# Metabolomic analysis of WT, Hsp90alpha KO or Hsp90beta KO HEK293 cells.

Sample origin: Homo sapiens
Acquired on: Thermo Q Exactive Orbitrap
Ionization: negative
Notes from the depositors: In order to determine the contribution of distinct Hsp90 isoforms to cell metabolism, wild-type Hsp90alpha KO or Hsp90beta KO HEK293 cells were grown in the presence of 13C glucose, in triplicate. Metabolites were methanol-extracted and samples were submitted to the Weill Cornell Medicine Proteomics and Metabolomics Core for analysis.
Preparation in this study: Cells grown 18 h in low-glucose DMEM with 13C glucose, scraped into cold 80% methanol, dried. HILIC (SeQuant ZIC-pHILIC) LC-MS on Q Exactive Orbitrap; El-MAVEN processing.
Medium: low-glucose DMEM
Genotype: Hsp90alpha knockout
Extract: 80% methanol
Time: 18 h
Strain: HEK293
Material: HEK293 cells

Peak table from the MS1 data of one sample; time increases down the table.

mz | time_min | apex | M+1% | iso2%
807.162 | 12.04 | 8.9e4 | - | -
182.034 | 12.04 | 8.0e4 | - | -
70.236 | 12.04 | 7.8e4 | - | -
108.061 | 12.04 | 7.2e4 | - | -
473.060 | 12.04 | 6.8e4 | - | -
258.453 | 12.04 | 5.1e4 | - | -
536.070 | 12.04 | 3.7e4 | - | -
259.022 | 12.06 | 1.7e5 | - | -
498.077 | 12.06 | 8.6e4 | - | -
102.970 | 12.06 | 8.2e4 | - | -
157.062 | 12.06 | 7.5e4 | - | -
248.009 | 12.06 | 7.2e4 | - | -
125.123 | 12.06 | 6.3e4 | - | -
414.103 | 12.06 | 6.3e4 | - | -
262.025 | 12.06 | 6.1e4 | - | -
162.056 | 12.06 | 5.9e4 | - | -
181.061 | 12.06 | 5.6e4 | - | -
172.098 | 12.06 | 5.1e4 | - | -
174.067 | 12.06 | 4.8e4 | - | -
326.039 | 12.08 | 4.0e5 | 34 | -
74.025 | 12.08 | 3.9e5 | - | -
131.035 | 12.08 | 3.6e5 | - | -
534.064 | 12.08 | 1.5e5 | - | -
174.102 | 12.08 | 1.4e5 | - | -
78.957 | 12.08 | 1.4e5 | - | -
640.073 | 12.08 | 8.9e4 | - | -
128.045 | 12.08 | 6.2e4 | - | -
615.150 | 12.08 | 5.1e4 | - | -
172.061 | 12.08 | 3.1e4 | - | -
848.111 | 12.10 | 1.7e5 | - | -
121.039 | 12.10 | 8.8e4 | - | -
265.042 | 12.10 | 8.1e4 | - | -
614.148 | 12.10 | 6.6e4 | - | -
116.043 | 12.10 | 6.5e4 | - | -
158.037 | 12.10 | 5.8e4 | - | -
91.031 | 12.10 | 5.6e4 | - | -
853.128 | 12.10 | 5.6e4 | - | -
185.076 | 12.10 | 5.0e4 | - | -
112.052 | 12.12 | 4.1e5 | - | -
344.039 | 12.12 | 2.6e5 | - | -
